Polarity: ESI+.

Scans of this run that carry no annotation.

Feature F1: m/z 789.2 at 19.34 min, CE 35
| m/z | rel. int. |
|---|---|
| 318.1 | 15 |
| 333.1 | 100 |
| 375.2 | 10 |
| 465.1 | 16 |
| 495.0 | 10 |
| 496.3 | 3 |
| 627.0 | 4 |
| 656.8 | 16 |
| 678.5 | 3 |
| 716.2 | 5 |
| 736.7 | 5 |
| 744.1 | 4 |
| 767.0 | 5 |
| 769.8 | 3 |
| 771.0 | 5 |

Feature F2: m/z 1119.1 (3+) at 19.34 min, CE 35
| m/z | rel. int. |
|---|---|
| 787.5 | 37 |
| 870.0 | 29 |
| 881.5 | 29 |
| 946.5 | 15 |
| 962.1 | 30 |
| 1092.8 | 100 |
| 1436.6 | 27 |

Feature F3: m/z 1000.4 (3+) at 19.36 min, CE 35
| m/z | rel. int. |
|---|---|
| 921.0 | 54 |
| 937.0 | 20 |
| 940.4 | 15 |
| 946.2 | 36 |
| 953.3 | 16 |
| 954.7 | 25 |
| 957.2 | 13 |
| 960.7 | 38 |
| 962.7 | 28 |
| 963.5 | 18 |
| 964.1 | 56 |
| 969.9 | 54 |
| 975.6 | 100 |
| 976.9 | 22 |
| 979.7 | 52 |
| 983.0 | 47 |
| 983.8 | 18 |
| 985.4 | 68 |
| 986.1 | 16 |
| 1296.5 | 13 |
| 1307.8 | 20 |
| 1308.5 | 14 |
| 1316.4 | 16 |
| 1317.1 | 34 |
| 1370.1 | 15 |
| 1400.9 | 14 |
| 1419.1 | 14 |
| 1426.8 | 13 |

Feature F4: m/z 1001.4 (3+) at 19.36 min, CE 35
| m/z | rel. int. |
|---|---|
| 915.7 | 15 |
| 920.1 | 14 |
| 921.5 | 32 |
| 940.6 | 29 |
| 946.4 | 23 |
| 947.1 | 26 |
| 953.0 | 19 |
| 955.5 | 32 |
| 957.5 | 18 |
| 960.9 | 27 |
| 964.6 | 42 |
| 966.9 | 34 |
| 970.3 | 99 |
| 971.6 | 13 |
| 976.1 | 100 |
| 977.1 | 18 |
| 980.0 | 22 |
| 980.6 | 43 |
| 983.5 | 78 |
| 986.1 | 92 |
| 1263.2 | 15 |
| 1300.1 | 13 |
| 1308.1 | 15 |
| 1309.0 | 26 |
| 1317.3 | 58 |
| 1318.1 | 19 |
| 1381.7 | 14 |
| 1419.4 | 15 |

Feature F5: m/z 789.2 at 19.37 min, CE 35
| m/z | rel. int. |
|---|---|
| 318.2 | 10 |
| 333.2 | 100 |
| 375.2 | 12 |
| 394.7 | 5 |
| 464.3 | 8 |
| 465.3 | 4 |
| 473.4 | 5 |
| 492.3 | 17 |
| 494.9 | 13 |
| 530.3 | 4 |
| 580.2 | 6 |
| 599.7 | 6 |
| 607.3 | 4 |
| 613.3 | 5 |
| 627.3 | 11 |
| 656.7 | 8 |
| 723.5 | 3 |
| 738.2 | 4 |
| 739.6 | 3 |
| 742.0 | 11 |
| 752.6 | 4 |
| 756.7 | 3 |
| 765.2 | 4 |
| 769.4 | 17 |
| 771.2 | 20 |
| 774.8 | 17 |

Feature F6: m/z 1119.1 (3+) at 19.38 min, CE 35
| m/z | rel. int. |
|---|---|
| 515.3 | 12 |
| 627.8 | 21 |
| 795.4 | 12 |
| 827.7 | 24 |
| 1044.5 | 28 |
| 1075.6 | 25 |
| 1365.2 | 100 |
| 1369.1 | 95 |
| 1751.5 | 29 |

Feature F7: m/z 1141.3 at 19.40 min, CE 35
| m/z | rel. int. |
|---|---|
| 1011.6 | 6 |
| 1054.7 | 6 |
| 1081.7 | 8 |
| 1082.6 | 100 |
| 1083.7 | 48 |
| 1122.6 | 55 |
| 1123.6 | 20 |

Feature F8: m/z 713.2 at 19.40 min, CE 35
| m/z | rel. int. |
|---|---|
| 289.1 | 7 |
| 309.3 | 14 |
| 340.3 | 53 |
| 355.7 | 7 |
| 429.1 | 9 |
| 446.0 | 23 |
| 462.4 | 17 |
| 537.4 | 36 |
| 551.3 | 14 |
| 571.3 | 13 |
| 582.1 | 99 |
| 589.8 | 45 |
| 600.4 | 9 |
| 652.0 | 5 |
| 677.1 | 22 |
| 681.3 | 21 |
| 692.0 | 86 |
| 695.2 | 100 |

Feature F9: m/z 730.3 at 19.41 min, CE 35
| m/z | rel. int. |
|---|---|
| 316.3 | 31 |
| 327.1 | 30 |
| 347.5 | 37 |
| 358.2 | 16 |
| 390.3 | 21 |
| 423.1 | 29 |
| 443.3 | 42 |
| 470.5 | 37 |
| 486.1 | 29 |
| 488.2 | 63 |
| 489.1 | 15 |
| 492.4 | 29 |
| 513.2 | 28 |
| 551.6 | 46 |
| 568.2 | 38 |
| 583.1 | 11 |
| 606.8 | 16 |
| 620.7 | 46 |
| 628.0 | 38 |
| 664.8 | 100 |
| 667.5 | 13 |
| 668.2 | 20 |
| 686.3 | 28 |
| 696.1 | 22 |
| 698.2 | 35 |
| 711.2 | 11 |
| 712.4 | 15 |
| 717.9 | 84 |

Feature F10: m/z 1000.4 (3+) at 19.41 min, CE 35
| m/z | rel. int. |
|---|---|
| 909.1 | 15 |
| 913.5 | 12 |
| 914.9 | 16 |
| 921.1 | 35 |
| 940.6 | 16 |
| 946.3 | 30 |
| 947.0 | 17 |
| 951.6 | 15 |
| 952.5 | 13 |
| 955.3 | 13 |
| 957.1 | 15 |
| 960.6 | 29 |
| 962.8 | 13 |
| 963.5 | 14 |
| 964.1 | 47 |
| 966.5 | 46 |
| 969.9 | 80 |
| 975.7 | 100 |
| 976.9 | 26 |
| 979.7 | 54 |
| 983.4 | 60 |
| 985.6 | 94 |
| 1308.7 | 12 |
| 1316.5 | 12 |
| 1317.2 | 47 |
| 1380.9 | 12 |
| 1410.2 | 21 |
| 1418.9 | 21 |

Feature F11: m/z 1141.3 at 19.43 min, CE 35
| m/z | rel. int. |
|---|---|
| 1011.6 | 4 |
| 1081.9 | 20 |
| 1082.6 | 100 |
| 1083.6 | 54 |
| 1122.5 | 38 |
| 1123.7 | 16 |

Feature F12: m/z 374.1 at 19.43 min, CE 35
| m/z | rel. int. |
|---|---|
| 109.2 | 6 |
| 120.4 | 3 |
| 164.2 | 5 |
| 177.2 | 24 |
| 178.9 | 4 |
| 195.1 | 100 |
| 248.2 | 5 |
| 268.2 | 5 |
| 285.0 | 3 |
| 314.4 | 4 |
| 326.6 | 15 |
| 327.3 | 5 |
| 328.2 | 5 |
| 338.7 | 17 |
| 344.7 | 4 |
| 349.7 | 23 |
| 355.7 | 36 |
| 356.9 | 51 |
| 359.1 | 4 |

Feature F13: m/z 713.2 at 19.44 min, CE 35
| m/z | rel. int. |
|---|---|
| 256.4 | 11 |
| 327.0 | 70 |
| 342.0 | 30 |
| 423.3 | 27 |
| 465.2 | 100 |
| 484.0 | 59 |
| 521.2 | 31 |
| 538.0 | 42 |
| 572.4 | 54 |
| 614.3 | 36 |
| 635.2 | 44 |
| 644.8 | 18 |
| 662.6 | 31 |
| 673.5 | 27 |
| 676.6 | 22 |
| 677.2 | 13 |
| 682.1 | 35 |
| 695.1 | 89 |

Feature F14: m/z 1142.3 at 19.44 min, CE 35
| m/z | rel. int. |
|---|---|
| 994.3 | 5 |
| 1012.6 | 7 |
| 1082.5 | 8 |
| 1083.6 | 100 |
| 1084.5 | 33 |
| 1113.9 | 6 |
| 1123.6 | 53 |
| 1124.6 | 13 |

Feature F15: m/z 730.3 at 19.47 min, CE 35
| m/z | rel. int. |
|---|---|
| 313.4 | 38 |
| 344.2 | 69 |
| 481.6 | 19 |
| 482.3 | 39 |
| 502.5 | 8 |
| 505.5 | 100 |
| 509.2 | 5 |
| 513.1 | 23 |
| 514.1 | 7 |
| 517.0 | 53 |
| 542.4 | 13 |
| 552.1 | 58 |
| 554.4 | 41 |
| 556.4 | 61 |
| 567.8 | 42 |
| 581.8 | 50 |
| 586.4 | 26 |
| 608.9 | 22 |
| 611.9 | 30 |
| 632.3 | 26 |
| 634.6 | 37 |
| 639.3 | 14 |
| 647.9 | 28 |
| 672.5 | 80 |
| 682.2 | 71 |
| 684.1 | 19 |
| 693.6 | 19 |
| 711.6 | 15 |

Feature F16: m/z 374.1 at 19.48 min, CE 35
| m/z | rel. int. |
|---|---|
| 107.9 | 7 |
| 136.5 | 30 |
| 145.2 | 12 |
| 149.3 | 7 |
| 161.0 | 8 |
| 164.3 | 17 |
| 175.3 | 10 |
| 177.2 | 40 |
| 178.5 | 6 |
| 180.2 | 11 |
| 195.1 | 100 |
| 199.2 | 8 |
| 235.0 | 9 |
| 249.2 | 6 |
| 253.1 | 14 |
| 256.2 | 12 |
| 268.1 | 12 |
| 299.3 | 22 |
| 308.2 | 11 |
| 309.0 | 16 |
| 314.3 | 7 |
| 326.1 | 7 |
| 330.4 | 7 |
| 339.1 | 23 |
| 342.2 | 19 |
| 346.0 | 7 |
| 351.1 | 7 |
| 356.2 | 73 |

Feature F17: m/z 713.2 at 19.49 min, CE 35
| m/z | rel. int. |
|---|---|
| 245.2 | 54 |
| 285.5 | 34 |
| 349.1 | 41 |
| 356.1 | 42 |
| 401.7 | 55 |
| 411.1 | 22 |
| 429.8 | 22 |
| 442.4 | 60 |
| 463.2 | 38 |
| 465.1 | 52 |
| 467.0 | 30 |
| 512.2 | 37 |
| 535.1 | 48 |
| 551.1 | 54 |
| 566.2 | 36 |
| 580.3 | 36 |
| 603.8 | 43 |
| 614.9 | 30 |
| 622.4 | 47 |
| 645.1 | 29 |
| 646.5 | 16 |
| 657.1 | 38 |
| 657.8 | 35 |
| 669.2 | 45 |
| 677.4 | 19 |
| 695.3 | 100 |
| 704.1 | 75 |
| 713.2 | 13 |

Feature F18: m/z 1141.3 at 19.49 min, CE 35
| m/z | rel. int. |
|---|---|
| 1011.4 | 6 |
| 1081.9 | 17 |
| 1082.6 | 100 |
| 1083.7 | 48 |
| 1122.5 | 41 |
| 1123.7 | 24 |

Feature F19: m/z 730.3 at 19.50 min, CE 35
| m/z | rel. int. |
|---|---|
| 235.2 | 14 |
| 344.4 | 32 |
| 347.2 | 13 |
| 358.4 | 14 |
| 363.4 | 26 |
| 473.4 | 13 |
| 476.1 | 5 |
| 482.5 | 14 |
| 502.7 | 17 |
| 513.1 | 24 |
| 514.6 | 66 |
| 527.8 | 7 |
| 532.5 | 34 |
| 541.4 | 6 |
| 553.9 | 5 |
| 556.6 | 9 |
| 568.1 | 17 |
| 586.0 | 5 |
| 597.5 | 9 |
| 599.3 | 22 |
| 648.7 | 68 |
| 676.3 | 5 |
| 679.8 | 17 |
| 684.5 | 30 |
| 685.2 | 17 |
| 692.2 | 35 |
| 712.3 | 97 |
| 713.3 | 100 |

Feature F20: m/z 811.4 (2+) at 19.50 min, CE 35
| m/z | rel. int. |
|---|---|
| 666.1 | 14 |
| 666.9 | 4 |
| 680.2 | 52 |
| 680.9 | 13 |
| 722.9 | 16 |
| 727.9 | 7 |
| 736.8 | 100 |
| 737.5 | 21 |
| 788.2 | 14 |
| 789.0 | 7 |
| 793.7 | 9 |
| 801.9 | 3 |
| 994.3 | 4 |
| 995.4 | 3 |
| 1065.5 | 4 |
| 1066.3 | 6 |
| 1164.6 | 12 |
| 1165.5 | 16 |
| 1166.7 | 3 |
| 1221.5 | 3 |
| 1222.5 | 8 |

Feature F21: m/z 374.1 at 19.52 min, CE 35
| m/z | rel. int. |
|---|---|
| 145.1 | 6 |
| 161.3 | 10 |
| 177.1 | 48 |
| 179.1 | 4 |
| 192.2 | 7 |
| 195.2 | 100 |
| 199.2 | 5 |
| 207.9 | 8 |
| 212.1 | 9 |
| 217.3 | 6 |
| 261.2 | 6 |
| 268.0 | 6 |
| 279.1 | 7 |
| 282.1 | 5 |
| 314.4 | 8 |
| 319.6 | 7 |
| 327.9 | 15 |
| 331.1 | 10 |
| 332.4 | 8 |
| 338.3 | 5 |
| 342.2 | 15 |
| 346.1 | 4 |
| 348.6 | 8 |
| 352.2 | 5 |
| 355.7 | 9 |
| 356.6 | 10 |
| 360.1 | 6 |
| 365.8 | 6 |

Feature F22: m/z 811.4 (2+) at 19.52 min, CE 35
| m/z | rel. int. |
|---|---|
| 308.3 | 4 |
| 665.8 | 4 |
| 666.4 | 11 |
| 680.2 | 44 |
| 680.9 | 10 |
| 722.4 | 4 |
| 723.1 | 13 |
| 728.1 | 5 |
| 736.9 | 100 |
| 737.9 | 7 |
| 788.4 | 21 |
| 793.5 | 13 |
| 794.3 | 4 |
| 995.5 | 3 |
| 1065.5 | 5 |
| 1066.6 | 6 |
| 1164.5 | 8 |
| 1165.5 | 17 |
| 1166.6 | 7 |
| 1222.5 | 9 |

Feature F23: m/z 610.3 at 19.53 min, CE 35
| m/z | rel. int. |
|---|---|
| 174.1 | 3 |
| 195.1 | 13 |
| 196.1 | 6 |
| 236.2 | 8 |
| 237.2 | 4 |
| 365.3 | 6 |
| 366.3 | 12 |
| 368.4 | 7 |
| 369.3 | 10 |
| 397.3 | 55 |
| 398.2 | 100 |
| 436.2 | 8 |
| 437.2 | 11 |
| 448.3 | 62 |
| 449.2 | 95 |
| 578.2 | 30 |
| 592.3 | 5 |

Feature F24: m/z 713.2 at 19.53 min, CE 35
| m/z | rel. int. |
|---|---|
| 247.4 | 11 |
| 325.1 | 27 |
| 338.1 | 25 |
| 347.2 | 19 |
| 363.2 | 17 |
| 392.2 | 12 |
| 403.8 | 57 |
| 446.1 | 30 |
| 446.9 | 42 |
| 533.1 | 45 |
| 534.3 | 55 |
| 537.1 | 30 |
| 551.3 | 47 |
| 564.7 | 25 |
| 568.6 | 67 |
| 589.9 | 12 |
| 621.1 | 18 |
| 627.2 | 28 |
| 631.9 | 26 |
| 633.2 | 45 |
| 647.0 | 100 |
| 649.7 | 46 |
| 665.5 | 45 |
| 677.1 | 15 |
| 680.8 | 17 |
| 685.2 | 81 |
| 693.7 | 31 |
| 695.5 | 63 |

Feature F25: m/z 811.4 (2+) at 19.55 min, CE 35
| m/z | rel. int. |
|---|---|
| 666.3 | 13 |
| 667.0 | 5 |
| 679.8 | 9 |
| 680.5 | 46 |
| 681.4 | 6 |
| 722.8 | 10 |
| 723.5 | 7 |
| 727.9 | 3 |
| 728.7 | 4 |
| 736.8 | 100 |
| 737.5 | 33 |
| 788.5 | 30 |
| 793.5 | 10 |
| 1065.4 | 5 |
| 1066.4 | 9 |
| 1164.7 | 11 |
| 1165.5 | 13 |
| 1166.7 | 5 |
| 1221.7 | 4 |
| 1222.5 | 8 |
| 1223.7 | 3 |

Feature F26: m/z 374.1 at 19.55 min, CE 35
| m/z | rel. int. |
|---|---|
| 131.0 | 3 |
| 153.3 | 5 |
| 164.2 | 5 |
| 173.8 | 4 |
| 177.2 | 27 |
| 178.5 | 4 |
| 193.0 | 6 |
| 195.1 | 100 |
| 196.1 | 5 |
| 215.2 | 11 |
| 261.3 | 5 |
| 267.2 | 4 |
| 297.2 | 5 |
| 302.4 | 6 |
| 310.4 | 13 |
| 314.1 | 6 |
| 315.3 | 5 |
| 316.3 | 3 |
| 326.5 | 10 |
| 327.1 | 12 |
| 328.1 | 18 |
| 329.1 | 12 |
| 331.5 | 14 |
| 332.2 | 8 |
| 338.9 | 36 |
| 343.3 | 15 |
| 356.2 | 21 |
| 358.7 | 5 |

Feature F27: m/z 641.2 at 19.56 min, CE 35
| m/z | rel. int. |
|---|---|
| 429.3 | 4 |
| 447.1 | 8 |
| 465.2 | 5 |
| 623.1 | 100 |

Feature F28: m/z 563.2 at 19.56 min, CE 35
| m/z | rel. int. |
|---|---|
| 268.2 | 6 |
| 315.6 | 4 |
| 353.4 | 5 |
| 382.8 | 7 |
| 400.1 | 14 |
| 401.0 | 5 |
| 401.9 | 4 |
| 405.9 | 4 |
| 432.6 | 10 |
| 433.8 | 6 |
| 441.0 | 10 |
| 470.3 | 5 |
| 475.3 | 37 |
| 476.0 | 14 |
| 483.9 | 9 |
| 484.6 | 5 |
| 516.6 | 8 |
| 524.6 | 4 |
| 528.8 | 8 |
| 531.5 | 28 |
| 532.3 | 4 |
| 533.4 | 100 |
| 534.2 | 51 |
| 535.2 | 7 |
| 545.2 | 8 |
| 549.0 | 6 |
| 553.7 | 25 |
| 554.5 | 14 |

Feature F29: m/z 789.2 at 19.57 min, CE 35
| m/z | rel. int. |
|---|---|
| 333.2 | 88 |
| 477.3 | 18 |
| 495.4 | 13 |
| 636.4 | 10 |
| 655.3 | 8 |
| 678.3 | 24 |
| 680.8 | 18 |
| 703.5 | 13 |
| 721.0 | 11 |
| 733.9 | 17 |
| 739.1 | 24 |
| 741.1 | 18 |
| 745.1 | 17 |
| 752.0 | 14 |
| 753.7 | 12 |
| 754.6 | 15 |
| 757.1 | 28 |
| 757.9 | 22 |
| 758.8 | 27 |
| 760.8 | 37 |
| 763.7 | 31 |
| 764.4 | 18 |
| 765.6 | 17 |
| 768.2 | 9 |
| 770.3 | 52 |
| 771.0 | 18 |
| 774.7 | 17 |
| 776.4 | 100 |

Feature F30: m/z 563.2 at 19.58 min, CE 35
| m/z | rel. int. |
|---|---|
| 210.3 | 5 |
| 268.2 | 6 |
| 307.4 | 13 |
| 381.2 | 7 |
| 387.4 | 7 |
| 401.1 | 19 |
| 427.0 | 6 |
| 427.9 | 6 |
| 432.4 | 9 |
| 467.2 | 6 |
| 475.4 | 15 |
| 476.5 | 6 |
| 483.8 | 6 |
| 484.9 | 6 |
| 497.6 | 6 |
| 501.3 | 14 |
| 512.9 | 6 |
| 531.7 | 21 |
| 532.5 | 23 |
| 533.7 | 100 |
| 534.4 | 54 |
| 540.8 | 8 |
| 542.0 | 8 |
| 545.1 | 7 |
| 546.2 | 7 |
| 549.8 | 7 |
| 553.6 | 19 |
| 554.5 | 10 |
